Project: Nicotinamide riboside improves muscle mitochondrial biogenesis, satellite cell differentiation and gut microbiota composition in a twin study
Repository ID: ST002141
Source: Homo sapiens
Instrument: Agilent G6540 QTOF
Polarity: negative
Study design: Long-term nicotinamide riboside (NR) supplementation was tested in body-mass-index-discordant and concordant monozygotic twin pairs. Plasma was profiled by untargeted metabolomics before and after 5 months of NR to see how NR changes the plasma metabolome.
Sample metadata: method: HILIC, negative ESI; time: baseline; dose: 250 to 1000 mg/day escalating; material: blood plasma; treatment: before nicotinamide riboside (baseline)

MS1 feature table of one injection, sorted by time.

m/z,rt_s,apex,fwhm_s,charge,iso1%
464.996,289,1.0e3,15,-,-
341.000,289,9.7e2,4,-,-
505.003,289,7.9e2,15,-,-
308.998,290,1.2e3,10,-,-
274.990,290,1.1e3,5,-,-
466.999,290,8.3e2,12,-,-
366.995,290,7.9e2,11,-,-
565.000,290,7.9e2,17,-,-
432.994,291,9.5e2,17,-,-
418.995,291,9.4e2,24,-,-
423.001,291,8.4e2,9,-,-
510.881,291,8.4e2,9,-,-
342.984,291,8.3e2,3,-,-
518.992,291,7.9e2,6,-,-
356.994,292,1.1e3,18,-,-
578.869,292,9.2e2,10,-,-
456.995,292,8.9e2,25,-,-
374.991,293,1.2e3,17,-,-
502.994,293,8.4e2,6,-,-
372.997,293,8.2e2,7,-,-
454.992,293,8.1e2,12,-,-
406.994,293,8.5e2,15,-,-
322.993,293,8.4e2,2,-,-
709.002,293,8.2e2,11,-,-
549.003,294,8.6e2,10,-,-
228.991,294,7.9e2,7,-,-
547.002,295,8.8e2,18,-,-
350.991,295,1.1e3,26,-,-
652.999,295,8.6e2,29,-,-
403.000,295,8.5e2,9,-,-
598.994,295,8.4e2,10,-,-
487.007,295,8.3e2,6,-,-
324.985,296,1.1e3,4,-,-
637.004,296,1.0e3,18,-,-
532.996,296,8.7e2,25,-,-
497.002,296,8.7e2,4,-,-
488.993,296,9.8e2,23,-,-
704.999,296,8.7e2,26,-,-
398.985,296,8.7e2,7,-,-
302.995,297,1.2e3,4,-,-
314.990,297,1.1e3,38,-,-
235.007,297,1.1e3,5,-,-
514.996,297,9.2e2,24,-,-
657.001,297,8.8e2,16,-,-
723.006,298,8.0e2,6,-,-
450.995,298,1.0e3,12,-,-
256.988,298,9.4e2,10,-,-
462.992,298,8.0e2,18,-,-
594.992,299,1.0e3,26,-,-
476.995,299,9.4e2,17,-,-
102.957,299,8.5e2,15,-,-
452.999,299,1.2e3,9,-,-
529.001,299,9.9e2,5,-,-
540.994,299,9.3e2,16,-,-
550.993,300,1.1e3,7,-,-
672.992,300,9.2e2,11,-,-
751.002,300,8.4e2,12,-,-
274.996,300,8.3e2,7,-,-
566.999,300,8.3e2,15,-,-
322.996,300,8.1e2,15,-,-
268.990,301,1.2e3,5,-,-
604.999,301,8.9e2,17,-,-
300.991,301,8.8e2,9,-,-
569.000,301,8.8e2,13,-,-
675.010,301,8.7e2,13,-,-
456.990,301,8.7e2,6,-,-
364.992,301,8.6e2,5,-,-
576.997,301,8.3e2,23,-,-
296.997,301,8.2e2,13,-,-
291.005,301,7.9e2,6,-,-
186.104,301,1.1e3,13,-,-
494.991,301,9.5e2,12,-,-
426.995,301,9.4e2,10,-,-
461.001,301,8.4e2,12,-,-
599.000,301,8.1e2,14,-,-
681.002,301,8.0e2,9,1,61
639.001,301,8.0e2,26,-,-
444.982,302,1.1e3,6,-,-
610.998,302,1.0e3,18,-,-
396.993,302,1.0e3,25,-,-
562.996,302,1.0e3,6,-,-
505.005,302,1.0e3,4,-,-
336.992,302,9.9e2,9,-,-
382.995,302,9.4e2,32,-,-
472.994,302,9.1e2,8,-,-
508.990,302,9.0e2,11,-,-
334.991,302,8.5e2,12,-,-
412.989,302,1.1e3,6,-,-
558.995,302,1.1e3,4,-,-
430.989,302,8.8e2,10,-,-
424.994,302,8.6e2,24,-,-
446.996,302,8.2e2,15,-,-
544.991,302,8.1e2,4,-,-
533.001,302,8.1e2,12,-,-
318.988,303,1.0e3,17,-,-
506.994,303,8.6e2,21,-,-
615.003,303,8.1e2,12,-,-
340.998,304,9.5e2,15,-,-
316.989,304,9.1e2,17,-,-
647.003,304,9.8e2,23,-,-
346.995,304,8.3e2,6,-,-
566.994,306,9.6e2,6,-,-
338.998,306,8.5e2,12,-,-
240.992,306,8.2e2,12,-,-
717.003,306,8.2e2,10,-,-
683.002,306,7.9e2,14,-,-
510.999,307,8.6e2,24,-,-
540.998,307,8.6e2,7,-,-
735.001,308,8.5e2,29,-,-
492.997,308,8.3e2,30,-,-
504.995,309,8.6e2,9,-,-
400.988,309,8.0e2,7,-,-
490.996,310,1.2e3,42,-,-
605.001,310,1.1e3,9,-,-
452.996,310,9.4e2,10,-,-
632.997,310,8.8e2,24,-,-
466.996,310,8.3e2,18,-,-
438.996,310,9.5e2,13,-,-
306.995,310,8.8e2,7,-,-
537.002,310,8.0e2,13,-,-
420.997,311,1.1e3,21,-,-
130.992,311,1.0e3,25,-,-
406.995,311,1.0e3,9,-,-
432.999,311,8.9e2,19,-,-
576.992,312,9.3e2,12,-,-
402.997,312,8.6e2,19,-,-
584.998,312,8.6e2,31,-,-
552.999,312,9.4e2,46,-,-
654.997,312,8.5e2,24,-,-
719.006,312,8.4e2,15,-,-
350.992,313,1.1e3,9,-,-
448.993,313,9.2e2,12,-,-
531.000,313,8.3e2,17,-,-
440.995,313,1.2e3,12,-,-
483.000,313,9.9e2,18,-,-
388.994,313,9.6e2,20,-,-
648.999,313,9.0e2,63,-,-
286.990,313,8.3e2,4,-,-
644.998,313,8.1e2,6,-,-
592.998,313,8.0e2,26,-,-
346.991,313,8.0e2,10,-,-
472.999,314,1.1e3,22,-,-
615.001,314,8.7e2,42,-,-
596.999,314,8.3e2,39,-,-
224.999,314,8.3e2,12,-,-
368.993,315,1.2e3,28,-,-
218.989,315,1.1e3,45,-,-
356.998,315,1.1e3,18,-,-
555.001,315,1.1e3,42,-,-
470.997,315,1.0e3,20,-,-
468.994,315,9.9e2,28,-,-
517.002,315,9.0e2,22,-,-
332.999,315,8.4e2,29,-,-
679.001,315,8.1e2,7,-,-
230.988,315,1.2e3,24,-,-
300.993,315,1.2e3,10,-,-
498.999,315,1.0e3,23,-,-
503.000,315,9.7e2,19,-,-
373.000,315,9.6e2,17,-,-
581.001,315,9.5e2,33,-,-
304.989,315,9.5e2,13,-,-
632.999,315,9.2e2,11,-,-
274.994,315,8.4e2,13,-,-
284.998,315,8.0e2,17,-,-
458.992,316,1.2e3,34,-,-
318.989,316,1.1e3,16,-,-
550.994,316,9.1e2,9,-,-
486.998,316,9.1e2,16,-,-
424.997,316,8.8e2,5,-,-
619.006,316,8.1e2,18,-,-
500.997,317,1.2e3,27,-,-
522.998,317,1.1e3,34,-,-
432.995,317,1.0e3,6,-,-
334.997,317,1.0e3,5,-,-
643.000,317,8.7e2,20,-,-
588.996,317,8.6e2,22,-,-
698.994,317,8.4e2,12,-,-
570.990,317,7.9e2,6,-,-
262.994,317,1.2e3,18,-,-
617.003,317,1.1e3,24,-,-
519.001,317,8.8e2,12,-,-
494.988,317,8.4e2,26,-,-
447.000,317,8.2e2,3,-,-
376.990,318,1.2e3,50,-,-
324.989,318,1.2e3,6,-,-
258.998,318,1.2e3,13,-,-
350.995,318,1.1e3,3,-,-
94.995,318,1.0e3,12,-,-
250.996,318,9.3e2,6,-,-
544.994,318,9.0e2,13,-,-
438.998,318,8.7e2,6,-,-
131.035,318,8.5e2,12,-,-
453.000,318,8.2e2,6,-,-
354.991,318,1.0e3,5,-,-
534.998,318,9.8e2,31,-,-
530.997,318,9.8e2,9,-,-
601.001,318,9.6e2,9,-,-
388.998,318,8.9e2,16,-,-
435.002,318,8.8e2,5,-,-
506.997,318,8.4e2,21,-,-
526.995,318,8.2e2,7,-,-
540.996,318,8.1e2,28,-,-
346.998,318,7.9e2,26,-,-
436.997,319,1.0e3,12,-,-
496.998,319,9.6e2,6,-,-
296.997,319,9.1e2,17,-,-
602.999,319,8.9e2,19,-,-
252.992,319,8.8e2,13,-,-
751.006,319,8.6e2,20,-,-
628.999,319,8.1e2,4,-,-
703.001,319,8.1e2,21,-,-
366.996,320,1.1e3,18,-,-
518.992,320,9.7e2,30,-,-
618.995,320,8.1e2,7,-,-
787.004,320,7.9e2,6,-,-
370.998,320,1.0e3,15,-,-
505.006,320,1.0e3,17,-,-
254.991,320,9.9e2,9,-,-
149.045,320,9.5e2,13,-,-
627.002,320,8.7e2,23,-,-
532.996,320,8.5e2,13,-,-
634.996,320,8.3e2,17,-,-
378.996,320,8.0e2,8,-,-
392.992,321,1.0e3,11,-,-
412.990,321,1.0e3,6,-,-
322.995,321,9.6e2,10,-,-
687.006,321,9.0e2,9,-,-
522.994,321,8.6e2,5,-,-
692.999,321,8.2e2,28,-,-
324.993,321,1.1e3,26,-,-
336.993,321,1.1e3,21,-,-
176.998,321,1.0e3,9,-,-
180.989,321,1.0e3,11,-,-
572.998,321,9.7e2,28,-,-
192.990,321,9.1e2,10,-,-
567.001,321,9.0e2,23,-,-
482.999,321,8.9e2,11,-,-
557.006,321,8.5e2,7,-,-
354.997,321,8.4e2,6,-,-
446.993,321,8.3e2,7,-,-
339.000,322,1.2e3,8,-,-
418.999,322,1.2e3,22,-,-
350.992,322,1.1e3,15,-,-
242.987,322,1.1e3,7,-,-
599.003,322,1.0e3,17,-,-
414.997,322,1.0e3,6,-,-
587.001,322,9.5e2,29,-,-
597.004,322,8.6e2,10,-,-
334.992,322,8.6e2,6,-,-
799.004,322,8.3e2,52,-,-
368.992,323,1.2e3,19,-,-
581.000,323,9.4e2,8,-,-
538.995,323,8.9e2,21,-,-
665.003,323,8.8e2,23,-,-
302.990,323,8.6e2,13,-,-
382.998,323,8.2e2,16,-,-
544.995,323,8.2e2,2,-,-
669.004,323,8.0e2,15,-,-
300.997,323,1.0e3,12,-,-
343.047,323,9.2e2,6,-,-
360.990,323,8.7e2,4,-,-
600.997,323,8.4e2,5,-,-
574.994,323,8.4e2,5,-,-
402.998,323,8.2e2,6,-,-
650.995,323,8.0e2,18,-,-
480.993,324,1.1e3,17,-,-
240.990,324,9.9e2,22,-,-
452.996,324,8.4e2,21,-,-
460.999,324,8.0e2,6,-,-
410.995,324,8.0e2,11,-,-
468.990,324,9.4e2,4,-,-
801.003,324,8.3e2,11,-,-
786.997,324,8.1e2,27,-,-
550.995,324,8.1e2,14,-,-
430.998,325,1.1e3,18,-,-
307.001,325,1.0e3,9,-,-
451.000,325,9.7e2,13,-,-
455.004,325,9.4e2,13,-,-
637.006,325,9.4e2,20,-,-
274.996,325,9.0e2,13,-,-
434.994,325,8.9e2,13,-,-
439.002,325,8.5e2,7,-,-
146.988,325,8.3e2,4,-,-
224.998,325,8.3e2,9,-,-
314.994,325,7.9e2,7,-,-
101.024,326,1.3e3,15,-,-
306.998,326,1.2e3,17,-,-
348.993,326,1.1e3,23,-,-
520.998,326,9.3e2,20,-,-
416.994,326,9.0e2,9,-,-
438.995,326,8.8e2,20,-,-
580.995,326,8.6e2,23,-,-
791.009,326,8.2e2,5,-,-
266.988,326,8.1e2,19,-,-
629.000,326,8.1e2,12,-,-
374.987,326,1.1e3,6,-,-
190.994,326,1.0e3,7,-,-
324.989,327,9.9e2,6,-,-
488.997,327,9.6e2,6,-,-
304.989,327,8.9e2,6,-,-
424.990,327,7.9e2,9,-,-
582.997,328,9.2e2,35,-,-
320.996,328,8.7e2,2,-,-
472.995,328,8.6e2,6,-,-
314.989,328,8.6e2,7,-,-
556.988,329,8.0e2,4,-,-
322.992,329,8.9e2,12,-,-
448.995,329,8.8e2,7,-,-
578.995,329,8.6e2,7,-,-
543.007,331,8.9e2,5,-,-
404.996,331,8.7e2,9,-,-
352.997,331,8.0e2,17,-,-
256.985,331,8.8e2,7,-,-
499.006,331,8.0e2,7,-,-
545.006,331,8.0e2,5,-,-
586.999,331,8.0e2,13,-,-
436.991,332,8.6e2,13,-,-
490.991,332,8.1e2,13,-,-
497.005,337,8.1e2,7,-,-
344.989,339,1.0e3,12,-,-
326.988,339,9.9e2,8,-,-
533.000,339,9.4e2,7,-,-
768.998,339,9.0e2,2,-,-
412.995,339,8.1e2,10,-,-
597.002,340,8.0e2,4,-,-
666.998,340,7.9e2,15,-,-
635.001,340,9.4e2,11,-,-
538.999,340,9.4e2,17,-,-
402.993,340,8.3e2,16,-,-
438.988,340,8.2e2,7,-,-
629.004,340,7.9e2,8,-,-
434.998,340,7.9e2,4,-,-
496.995,341,8.5e2,18,-,-
374.991,342,1.2e3,62,-,-
294.987,342,8.4e2,6,-,-
256.990,342,8.2e2,2,-,-
358.998,342,1.1e3,12,-,-
294.982,342,1.0e3,7,-,-
422.997,342,8.6e2,6,-,-
406.992,342,8.2e2,12,-,-
510.994,343,9.2e2,9,-,-
274.992,343,9.0e2,6,-,-
348.992,343,8.1e2,17,-,-
560.997,343,9.0e2,12,-,-
665.005,343,8.8e2,7,-,-
372.995,343,8.7e2,8,-,-
506.997,343,8.6e2,4,-,-
484.992,343,8.0e2,4,-,-
318.986,344,1.0e3,30,-,-
612.999,344,8.5e2,12,-,-
342.992,344,8.0e2,8,-,-
400.989,345,9.4e2,4,-,-
434.990,345,8.3e2,2,-,-
715.004,345,8.9e2,18,-,-
683.001,345,8.3e2,10,-,-
514.995,345,8.0e2,4,-,-
624.998,345,8.0e2,12,-,-
582.999,346,1.1e3,15,-,-
697.001,346,9.0e2,23,-,-
566.995,346,7.9e2,25,-,-
294.986,347,1.2e3,22,-,-
356.999,347,1.1e3,4,-,-
456.992,347,1.0e3,15,-,-
490.995,347,9.8e2,24,-,-
510.992,347,9.6e2,10,-,-
733.001,347,9.4e2,15,-,-
573.001,347,9.3e2,5,-,-
186.104,347,9.0e2,31,-,-
558.995,347,8.6e2,9,-,-
516.997,347,8.6e2,19,-,-
468.998,347,8.5e2,16,-,-
488.994,347,8.5e2,17,-,-
675.004,347,8.0e2,31,-,-
524.999,348,1.1e3,9,-,-
259.000,348,1.0e3,9,-,-
474.996,348,9.7e2,17,-,-
135.030,348,9.5e2,4,-,-
536.997,348,9.4e2,14,-,-
472.993,348,9.3e2,6,-,-
320.998,348,9.2e2,11,-,-
394.989,348,8.7e2,10,-,-
254.988,348,8.5e2,12,-,-
548.999,348,8.5e2,9,-,-
423.003,348,8.5e2,13,-,-
426.991,348,8.4e2,28,-,-
643.000,348,8.3e2,17,-,-
544.984,348,8.1e2,5,-,-
631.001,348,8.0e2,21,1,45
231.931,348,7.9e2,4,-,-
504.994,348,9.3e2,7,-,-
449.000,348,9.1e2,10,-,-
324.996,348,9.0e2,25,-,-
482.997,348,8.7e2,21,-,-
610.999,348,8.4e2,26,-,-
528.997,348,8.2e2,15,-,-
434.999,348,8.1e2,3,-,-
737.001,348,8.0e2,19,-,-
551.003,348,7.9e2,6,-,-
268.987,349,1.1e3,32,-,-
284.997,349,1.1e3,11,-,-
